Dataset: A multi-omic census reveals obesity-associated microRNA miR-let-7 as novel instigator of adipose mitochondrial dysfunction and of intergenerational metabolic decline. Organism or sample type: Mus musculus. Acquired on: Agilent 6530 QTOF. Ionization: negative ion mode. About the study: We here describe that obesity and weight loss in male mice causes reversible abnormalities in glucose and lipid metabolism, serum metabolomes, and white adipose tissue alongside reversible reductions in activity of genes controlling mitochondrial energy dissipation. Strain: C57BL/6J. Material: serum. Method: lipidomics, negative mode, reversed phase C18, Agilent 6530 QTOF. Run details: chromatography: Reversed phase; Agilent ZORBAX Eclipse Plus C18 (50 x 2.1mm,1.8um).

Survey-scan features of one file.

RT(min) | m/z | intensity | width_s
9.03 | 195.083 | 1.3e3 | 7
9.03 | 605.001 | 1.1e3 | 10
9.04 | 159.076 | 1.7e3 | 11
9.04 | 768.705 | 1.7e3 | 9
9.04 | 634.036 | 1.3e3 | 28
9.04 | 241.215 | 1.1e3 | 19
9.04 | 383.011 | 1.1e3 | 7
9.05 | 154.999 | 2.6e3 | 4
9.05 | 505.496 | 2.1e3 | 7
9.05 | 958.970 | 1.4e3 | 153
9.05 | 302.999 | 1.1e3 | 55
9.06 | 335.031 | 2.1e3 | 76
9.06 | 744.986 | 1.1e3 | 3
9.06 | 161.042 | 1.1e3 | 22
9.07 | 471.021 | 1.1e3 | 8
9.07 | 353.201 | 1.7e3 | 17
9.07 | 160.058 | 1.1e3 | 12
9.07 | 364.975 | 1.1e3 | 20
9.08 | 297.080 | 1.5e3 | 19
9.08 | 240.094 | 1.3e3 | 5
9.09 | 155.003 | 2.3e3 | 5
9.09 | 197.961 | 1.6e3 | 53
9.09 | 202.032 | 1.5e3 | 3
9.09 | 274.961 | 1.2e3 | 34
9.10 | 375.177 | 1.3e3 | 25
9.10 | 675.019 | 1.1e3 | 28
9.12 | 736.679 | 1.6e3 | 11
9.12 | 634.040 | 1.4e3 | 5
9.12 | 744.997 | 1.1e3 | 16
9.12 | 305.158 | 1.9e3 | 7
9.12 | 225.018 | 1.7e3 | 11
9.14 | 181.068 | 1.4e3 | 8
9.15 | 179.058 | 1.5e3 | 12
9.15 | 182.989 | 1.1e3 | 14
9.16 | 415.303 | 1.4e3 | 26
9.17 | 731.010 | 1.2e3 | 17
9.17 | 792.860 | 1.1e3 | 40
9.17 | 365.030 | 1.7e3 | 8
9.17 | 288.009 | 1.5e3 | 6
9.17 | 337.230 | 1.3e3 | 5
9.17 | 181.065 | 1.3e3 | 7
9.18 | 440.998 | 1.8e3 | 36
9.18 | 401.132 | 1.4e3 | 27
9.19 | 340.123 | 1.7e3 | 67
9.19 | 225.014 | 1.6e3 | 11
9.19 | 383.169 | 1.1e3 | 7
9.20 | 401.137 | 1.4e3 | 4
9.20 | 269.243 | 1.1e3 | 14
9.21 | 531.000 | 1.9e3 | 63
9.21 | 227.199 | 1.1e3 | 65
9.21 | 381.226 | 1.1e3 | 6
9.22 | 297.082 | 1.4e3 | 19
9.22 | 879.038 | 1.2e3 | 32
9.23 | 752.710 | 2.6e3 | 8
9.23 | 739.696 | 1.5e3 | 9
9.23 | 284.987 | 1.1e3 | 3
9.24 | 337.224 | 1.3e3 | 5
9.24 | 499.024 | 1.1e3 | 5
9.24 | 487.303 | 1.1e3 | 23
9.24 | 483.137 | 1.1e3 | 29
9.25 | 511.350 | 1.2e3 | 7
9.25 | 560.990 | 1.2e3 | 43
9.26 | 220.997 | 1.8e3 | 11
9.26 | 198.975 | 1.3e3 | 14
9.26 | 242.063 | 1.1e3 | 7
9.26 | 387.188 | 1.4e3 | 5
9.26 | 720.685 | 1.3e3 | 7
9.26 | 301.005 | 1.2e3 | 8
9.26 | 605.002 | 1.2e3 | 10
9.27 | 782.721 | 2.9e3 | 8
9.28 | 356.964 | 1.5e3 | 19
9.28 | 311.167 | 1.3e3 | 28
9.28 | 724.995 | 1.3e3 | 70
9.29 | 722.698 | 2.3e3 | 10
9.29 | 808.735 | 1.6e3 | 9
9.29 | 155.025 | 1.6e3 | 5
9.29 | 240.978 | 1.5e3 | 3
9.29 | 785.701 | 1.3e3 | 7
9.30 | 223.139 | 2.8e3 | 4
9.30 | 375.177 | 1.4e3 | 23
9.30 | 195.083 | 1.3e3 | 5
9.30 | 181.066 | 1.1e3 | 5
9.31 | 663.003 | 1.2e3 | 3
9.31 | 421.155 | 1.8e3 | 68
9.31 | 836.695 | 1.6e3 | 7
9.31 | 758.678 | 1.5e3 | 9
9.31 | 159.109 | 1.1e3 | 5
9.32 | 337.230 | 1.5e3 | 4
9.32 | 307.021 | 1.4e3 | 3
9.35 | 365.028 | 1.8e3 | 6
9.35 | 489.282 | 1.3e3 | 15
9.36 | 202.029 | 1.4e3 | 6
9.36 | 142.115 | 1.2e3 | 11
9.36 | 401.139 | 1.1e3 | 7
9.36 | 203.026 | 1.7e3 | 37
9.36 | 403.117 | 1.4e3 | 28
9.36 | 240.095 | 1.3e3 | 16
9.36 | 663.012 | 1.1e3 | 7
9.37 | 209.003 | 2.7e3 | 117
9.37 | 197.047 | 2.5e3 | 60
9.37 | 307.026 | 1.5e3 | 10
9.37 | 134.045 | 1.2e3 | 11
9.38 | 403.000 | 2.0e3 | 4
9.38 | 253.031 | 1.9e3 | 23
9.38 | 745.007 | 1.2e3 | 16
9.39 | 358.995 | 2.3e3 | 91
9.39 | 447.027 | 1.9e3 | 13
9.39 | 529.029 | 1.2e3 | 5
9.39 | 352.210 | 1.2e3 | 9
9.40 | 150.998 | 1.5e3 | 102
9.40 | 146.971 | 1.3e3 | 26
9.41 | 154.999 | 2.7e3 | 32
9.41 | 341.108 | 2.2e3 | 86
9.41 | 219.003 | 1.6e3 | 21
9.41 | 319.228 | 1.2e3 | 31
9.42 | 253.032 | 1.8e3 | 3
9.42 | 520.955 | 1.6e3 | 6
9.42 | 226.978 | 1.3e3 | 28
9.42 | 731.012 | 1.2e3 | 11
9.42 | 383.008 | 1.1e3 | 8
9.43 | 240.977 | 1.7e3 | 80
9.43 | 581.033 | 1.3e3 | 8
9.43 | 195.080 | 1.1e3 | 6
9.44 | 181.068 | 1.2e3 | 6
9.44 | 792.855 | 1.1e3 | 22
9.45 | 221.000 | 1.9e3 | 8
9.45 | 174.001 | 1.8e3 | 60
9.45 | 454.116 | 1.5e3 | 118
9.45 | 159.108 | 1.2e3 | 7
9.45 | 284.266 | 1.1e3 | 42
9.46 | 423.136 | 1.4e3 | 5
9.46 | 288.008 | 1.6e3 | 4
9.46 | 301.008 | 1.3e3 | 13
9.46 | 390.000 | 1.2e3 | 49
9.47 | 101.002 | 2.0e3 | 10
9.47 | 767.729 | 1.8e3 | 7
9.47 | 365.026 | 1.6e3 | 4
9.47 | 297.080 | 1.5e3 | 4
9.47 | 560.988 | 1.2e3 | 7
9.47 | 269.242 | 1.1e3 | 11
9.47 | 195.084 | 1.1e3 | 4
9.47 | 397.224 | 1.1e3 | 25
9.48 | 283.029 | 2.9e3 | 9
9.49 | 531.001 | 1.7e3 | 16
9.50 | 225.018 | 1.8e3 | 18
9.50 | 238.996 | 1.3e3 | 15
9.50 | 806.992 | 1.2e3 | 81
9.50 | 375.172 | 1.2e3 | 5
9.50 | 826.999 | 1.2e3 | 48
9.50 | 766.726 | 2.9e3 | 7
9.50 | 217.121 | 2.7e3 | 3
9.50 | 401.133 | 1.4e3 | 4
9.50 | 284.986 | 1.3e3 | 8
9.51 | 307.023 | 1.5e3 | 11
9.51 | 337.227 | 1.2e3 | 28
9.51 | 363.248 | 1.1e3 | 20
9.51 | 766.973 | 1.1e3 | 12
9.52 | 100.997 | 2.2e3 | 6
9.52 | 309.172 | 2.1e3 | 40
9.52 | 499.031 | 1.3e3 | 22
9.52 | 581.024 | 1.2e3 | 4
9.53 | 356.966 | 1.5e3 | 8
9.54 | 233.028 | 1.6e3 | 36
9.54 | 282.250 | 1.6e3 | 132
9.54 | 608.995 | 1.5e3 | 4
9.54 | 364.975 | 1.4e3 | 6
9.54 | 301.010 | 1.4e3 | 3
9.54 | 736.709 | 1.1e3 | 15
9.55 | 796.736 | 1.8e3 | 9
9.57 | 288.013 | 1.8e3 | 17
9.57 | 138.017 | 1.2e3 | 8
9.58 | 401.138 | 1.3e3 | 4
9.58 | 384.932 | 1.2e3 | 9
9.58 | 422.994 | 1.1e3 | 63
9.59 | 307.027 | 1.5e3 | 15
9.60 | 375.178 | 1.2e3 | 8
9.60 | 446.976 | 1.1e3 | 5
9.60 | 449.000 | 2.4e3 | 34
9.60 | 203.026 | 1.7e3 | 22
9.60 | 288.010 | 1.6e3 | 5
9.61 | 311.165 | 1.2e3 | 11
9.61 | 403.116 | 1.1e3 | 13
9.62 | 430.155 | 1.3e3 | 29
9.62 | 522.994 | 1.2e3 | 4
9.63 | 423.133 | 1.6e3 | 7
9.63 | 181.069 | 1.5e3 | 11
9.63 | 389.026 | 1.4e3 | 36
9.63 | 520.952 | 1.3e3 | 4
9.63 | 192.958 | 1.1e3 | 84
9.64 | 277.182 | 2.1e3 | 60
9.65 | 297.081 | 1.7e3 | 18
9.65 | 299.142 | 1.3e3 | 5
9.65 | 520.965 | 1.7e3 | 23
9.66 | 160.058 | 1.4e3 | 22
9.67 | 155.004 | 2.6e3 | 2
9.67 | 225.015 | 1.9e3 | 7
9.67 | 415.304 | 1.3e3 | 109
9.69 | 288.015 | 1.6e3 | 4
9.69 | 195.084 | 1.3e3 | 8
9.69 | 160.055 | 1.1e3 | 6
9.70 | 220.997 | 1.7e3 | 37
9.70 | 731.012 | 1.2e3 | 16
9.70 | 403.121 | 1.1e3 | 5
9.70 | 138.019 | 1.4e3 | 33
9.70 | 202.030 | 1.3e3 | 5
9.71 | 423.127 | 1.4e3 | 16
9.71 | 240.097 | 1.3e3 | 6
9.71 | 499.167 | 1.3e3 | 36
9.71 | 469.206 | 1.1e3 | 9
9.72 | 197.049 | 2.2e3 | 5
9.72 | 288.009 | 2.0e3 | 6
9.72 | 367.003 | 1.1e3 | 4
9.73 | 233.028 | 1.6e3 | 8
9.73 | 277.180 | 1.5e3 | 4
9.73 | 529.028 | 1.4e3 | 5
9.74 | 311.169 | 1.3e3 | 9
9.74 | 139.007 | 1.2e3 | 18
9.74 | 198.973 | 1.4e3 | 39
9.74 | 226.979 | 1.4e3 | 24
9.75 | 269.087 | 2.1e3 | 19
9.75 | 489.283 | 1.2e3 | 8
9.75 | 367.008 | 1.1e3 | 5
9.76 | 159.109 | 1.4e3 | 20
9.77 | 101.001 | 2.2e3 | 13
9.77 | 750.731 | 1.6e3 | 8
9.77 | 383.169 | 1.4e3 | 17
9.77 | 202.033 | 1.4e3 | 5
9.78 | 766.725 | 2.1e3 | 12
9.78 | 365.026 | 1.8e3 | 4
9.78 | 604.996 | 1.2e3 | 4
9.79 | 288.015 | 2.0e3 | 8
9.79 | 364.976 | 1.5e3 | 17
9.79 | 381.227 | 1.1e3 | 3
9.79 | 520.954 | 1.6e3 | 11
9.79 | 581.023 | 1.3e3 | 5
9.79 | 311.162 | 1.2e3 | 3
9.79 | 128.032 | 1.2e3 | 43
9.80 | 390.001 | 1.3e3 | 17
9.81 | 810.751 | 2.2e3 | 9
9.81 | 864.730 | 1.3e3 | 6
9.81 | 146.967 | 1.3e3 | 2
9.81 | 284.987 | 1.1e3 | 9
9.82 | 447.028 | 2.1e3 | 16
9.82 | 605.002 | 1.5e3 | 42
9.82 | 381.219 | 1.1e3 | 4
9.83 | 100.998 | 2.1e3 | 8
9.84 | 154.999 | 2.9e3 | 30
9.84 | 225.019 | 1.8e3 | 11
9.84 | 757.021 | 1.2e3 | 54
9.84 | 311.166 | 1.2e3 | 5
9.84 | 367.001 | 1.5e3 | 10
9.85 | 159.075 | 1.8e3 | 5
9.85 | 417.037 | 1.8e3 | 6
9.85 | 202.030 | 1.3e3 | 13
9.85 | 489.280 | 1.2e3 | 5
9.86 | 365.029 | 1.8e3 | 2
9.86 | 325.181 | 1.1e3 | 28
9.86 | 504.129 | 1.1e3 | 26
9.87 | 146.970 | 1.3e3 | 11
9.87 | 724.994 | 1.2e3 | 36
9.87 | 225.994 | 1.2e3 | 24
9.87 | 580.392 | 1.2e3 | 42
9.89 | 520.967 | 1.7e3 | 3
9.89 | 684.983 | 1.3e3 | 9
9.89 | 520.907 | 1.2e3 | 8
9.89 | 160.058 | 1.1e3 | 13
9.89 | 269.242 | 1.1e3 | 6
9.90 | 340.123 | 1.6e3 | 42
9.90 | 744.995 | 1.4e3 | 6
9.91 | 487.301 | 1.5e3 | 33
9.91 | 159.112 | 1.1e3 | 7
9.92 | 438.967 | 1.6e3 | 72
9.92 | 253.031 | 1.5e3 | 4
9.92 | 382.132 | 1.1e3 | 8
9.93 | 301.007 | 1.5e3 | 24
9.93 | 297.079 | 1.4e3 | 5
9.93 | 384.933 | 1.2e3 | 17
9.94 | 302.998 | 1.1e3 | 16
9.94 | 622.002 | 1.1e3 | 16
9.94 | 159.076 | 2.0e3 | 5
9.94 | 288.009 | 1.8e3 | 5
9.94 | 364.974 | 1.3e3 | 2
9.94 | 687.003 | 1.3e3 | 75
9.95 | 100.998 | 1.9e3 | 4
9.95 | 456.024 | 1.1e3 | 7
9.96 | 471.028 | 1.2e3 | 14
9.96 | 234.973 | 1.1e3 | 6
9.97 | 192.958 | 1.3e3 | 29
9.98 | 448.997 | 2.2e3 | 3
9.98 | 297.082 | 1.6e3 | 14
9.98 | 745.002 | 1.3e3 | 11
9.98 | 469.202 | 1.3e3 | 14
9.98 | 352.212 | 1.2e3 | 52
9.99 | 389.024 | 1.5e3 | 10
9.99 | 284.987 | 1.2e3 | 2
9.99 | 139.007 | 1.1e3 | 4
9.99 | 203.027 | 1.8e3 | 29
9.99 | 1037.001 | 1.7e3 | 33
9.99 | 422.995 | 1.1e3 | 26
10.00 | 240.975 | 1.5e3 | 4
10.00 | 520.963 | 1.4e3 | 7
10.00 | 401.129 | 1.3e3 | 5
10.00 | 159.109 | 1.1e3 | 8
10.01 | 220.996 | 1.8e3 | 11
10.01 | 195.081 | 1.3e3 | 8
10.01 | 780.741 | 1.2e3 | 6
10.01 | 182.989 | 1.2e3 | 10
10.01 | 227.199 | 1.1e3 | 57
10.02 | 307.026 | 1.8e3 | 31
10.02 | 301.009 | 1.2e3 | 3
10.03 | 827.003 | 1.1e3 | 11
10.03 | 381.220 | 1.1e3 | 7
10.03 | 337.228 | 1.3e3 | 29
10.03 | 274.961 | 1.3e3 | 20
10.04 | 159.075 | 2.0e3 | 3
10.04 | 219.006 | 1.6e3 | 5
10.04 | 101.018 | 1.5e3 | 3
10.04 | 824.770 | 1.1e3 | 4
10.05 | 100.998 | 2.0e3 | 3
10.05 | 225.996 | 1.2e3 | 13
10.06 | 150.997 | 1.5e3 | 70
10.06 | 423.130 | 1.4e3 | 30
10.06 | 284.986 | 1.3e3 | 4
10.07 | 253.030 | 2.0e3 | 49
10.07 | 1020.880 | 1.1e3 | 5
10.08 | 367.005 | 1.3e3 | 5
10.08 | 233.028 | 2.9e3 | 21
10.08 | 358.996 | 2.7e3 | 42
10.08 | 928.837 | 2.7e3 | 2
10.08 | 440.998 | 2.3e3 | 39
10.08 | 1064.810 | 2.2e3 | 3
10.08 | 197.961 | 1.8e3 | 71
10.08 | 1340.986 | 1.7e3 | 5
10.08 | 766.980 | 1.2e3 | 37
10.09 | 276.990 | 2.9e3 | 293
10.09 | 965.997 | 2.7e3 | 3
10.09 | 1079.977 | 2.3e3 | 4
10.09 | 1062.012 | 1.7e3 | 4
10.09 | 299.143 | 1.6e3 | 6
10.09 | 202.038 | 1.5e3 | 4
10.09 | 356.961 | 1.3e3 | 4
10.09 | 302.998 | 1.1e3 | 14
10.09 | 792.991 | 1.1e3 | 19
10.10 | 1080.956 | 1.2e3 | 6
10.10 | 487.305 | 1.1e3 | 2
10.11 | 225.018 | 1.7e3 | 6
10.11 | 219.005 | 1.6e3 | 21
10.11 | 560.990 | 1.6e3 | 215
10.11 | 238.994 | 1.2e3 | 6
10.12 | 113.070 | 2.9e3 | 28
10.12 | 174.001 | 1.7e3 | 53
10.12 | 301.007 | 1.7e3 | 32
10.12 | 581.033 | 1.5e3 | 26
10.12 | 383.171 | 1.4e3 | 13
10.12 | 499.167 | 1.3e3 | 21
10.12 | 826.998 | 1.2e3 | 16
10.13 | 100.998 | 2.0e3 | 5
10.13 | 499.034 | 1.8e3 | 15
10.13 | 181.069 | 1.4e3 | 27
10.13 | 423.135 | 1.3e3 | 4
10.13 | 198.977 | 1.4e3 | 3
10.14 | 421.158 | 1.5e3 | 9
10.15 | 448.999 | 2.2e3 | 16
10.16 | 307.998 | 1.2e3 | 33
10.18 | 529.030 | 1.5e3 | 5
10.18 | 469.203 | 1.2e3 | 6
10.18 | 288.010 | 2.0e3 | 9
10.18 | 299.145 | 1.5e3 | 3
10.18 | 464.136 | 1.2e3 | 14
10.19 | 195.083 | 1.2e3 | 6
10.20 | 731.011 | 1.7e3 | 32
10.20 | 142.115 | 1.2e3 | 9
10.20 | 160.057 | 1.1e3 | 12
10.20 | 159.110 | 1.1e3 | 3
10.21 | 101.002 | 2.0e3 | 5
10.21 | 908.996 | 1.1e3 | 39
10.22 | 777.006 | 1.5e3 | 110
10.22 | 384.999 | 1.3e3 | 14
10.22 | 192.959 | 1.2e3 | 2
10.22 | 319.228 | 1.1e3 | 35
10.23 | 225.019 | 1.8e3 | 6
10.23 | 794.757 | 1.7e3 | 8
10.23 | 282.972 | 1.3e3 | 40
10.23 | 745.008 | 1.3e3 | 8
10.23 | 401.137 | 1.1e3 | 4
10.23 | 146.972 | 1.1e3 | 10
10.23 | 447.024 | 2.2e3 | 16
10.23 | 687.000 | 1.5e3 | 19
10.23 | 471.023 | 1.2e3 | 16
10.24 | 221.001 | 1.5e3 | 4
10.24 | 489.283 | 1.5e3 | 24
10.24 | 269.243 | 1.1e3 | 11
10.24 | 274.964 | 1.1e3 | 13
10.24 | 271.089 | 1.1e3 | 6
10.25 | 838.785 | 1.2e3 | 9
10.25 | 795.762 | 1.2e3 | 7
10.26 | 297.082 | 1.9e3 | 61
10.26 | 282.248 | 1.7e3 | 6
10.26 | 423.132 | 1.3e3 | 5
10.27 | 663.018 | 1.1e3 | 16
